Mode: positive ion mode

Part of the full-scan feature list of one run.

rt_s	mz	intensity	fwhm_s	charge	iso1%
355	291.646	8.0e3	3	2	35
356	239.966	7.3e3	4	-	-
356	442.355	5.9e3	4	1	27
356	442.350	5.4e3	3	-	-
356	440.274	5.6e3	3	-	-
356	126.989	4.3e3	2	-	-
357	255.942	9.6e3	12	-	-
357	239.962	7.6e3	2	-	-
357	369.350	1.1e4	94	-	-
357	272.933	6.9e3	21	-	-
358	260.638	2.0e4	3	2	28
358	566.277	4.6e3	2	-	-
358	564.241	4.3e3	2	1	29
358	548.271	6.1e3	3	1	28
358	398.325	2.1e4	4	1	22
358	503.186	9.9e3	2	-	-
358	521.200	5.6e3	3	-	-
359	504.304	1.1e4	5	1	23
359	302.213	8.4e3	4	-	-
359	295.659	4.8e3	2	2	44
359	303.648	4.5e4	3	2	29
359	635.250	1.6e4	5	1	28
359	619.280	1.2e4	5	1	29
359	318.129	7.9e3	6	2	37
359	683.249	6.3e3	5	1	33
359	652.290	5.7e3	3	1	37
359	667.280	5.6e3	3	1	35
360	590.321	4.6e4	2	1	26
360	337.274	3.4e4	3	1	18
360	516.242	2.8e4	3	1	21
360	579.292	1.9e4	5	1	25
360	561.282	6.7e3	5	1	31
360	524.273	6.7e3	3	-	-
360	540.237	4.6e3	2	-	-
360	500.272	4.0e4	3	1	22
360	258.623	3.5e4	3	2	25
360	478.514	2.4e4	2	-	-
360	460.280	2.1e4	3	1	23
360	455.186	1.6e4	3	1	21
360	479.187	1.2e4	4	1	24
360	457.399	1.2e4	3	1	29
360	497.197	8.7e3	3	1	20
360	349.102	6.5e3	7	-	-
360	250.634	6.1e3	3	-	-
360	361.273	1.3e4	5	-	-
361	100.112	4.8e3	2	-	-
361	330.127	2.8e4	5	2	32
361	659.250	2.7e4	6	1	27
361	627.295	2.6e4	4	1	53
361	518.289	1.2e4	2	2	56
361	240.099	4.9e3	3	-	-
361	566.319	4.6e4	2	1	25
361	291.646	4.4e4	3	2	29
361	520.752	3.8e4	3	1	19
361	539.314	2.8e4	2	2	51
361	643.279	2.6e4	5	1	31
361	621.288	2.5e4	3	1	21
361	321.623	2.5e4	3	2	40
361	558.294	2.3e4	2	1	25
361	520.869	2.1e4	2	-	-
361	542.558	2.1e4	2	-	-
361	483.249	2.0e4	3	-	-
361	589.794	9.0e3	3	1	25
361	551.312	8.3e3	2	-	-
361	588.312	7.2e3	3	1	38
361	272.659	6.9e3	3	-	-
361	582.295	6.1e3	2	-	-
361	281.642	5.3e3	3	-	-
361	550.300	4.7e3	3	2	63
361	283.657	4.6e3	2	-	-
361	544.580	4.2e3	2	-	-
362	271.660	3.4e4	3	2	35
362	459.354	1.1e4	4	-	-
362	313.634	1.0e4	4	2	41
362	327.076	5.7e3	3	-	-
362	436.280	7.2e3	4	-	-
363	472.341	1.3e4	3	1	27
363	399.767	6.1e3	2	-	-
365	330.336	1.1e4	3	1	23
366	448.343	4.4e4	3	1	25
366	185.114	6.2e3	24	-	-
366	466.293	2.0e4	3	1	21
367	126.989	4.5e3	18	-	-
367	235.169	2.0e4	3	-	-
368	273.646	1.2e4	4	2	26
368	508.341	4.8e4	3	1	23
368	479.262	1.7e4	3	1	25
368	528.307	1.0e4	3	1	24
368	530.321	5.2e3	4	1	28
369	476.275	1.1e4	3	1	24
369	492.240	7.8e3	3	1	23
369	286.307	6.2e3	3	1	23
369	246.623	1.6e4	3	-	-
369	363.288	5.2e3	6	1	23
369	570.354	2.3e4	3	1	28
369	304.654	7.4e3	3	2	42
369	449.199	7.2e3	3	1	16
369	546.358	5.7e3	3	1	26
370	279.233	2.3e4	3	-	-
370	462.297	1.7e4	3	1	24
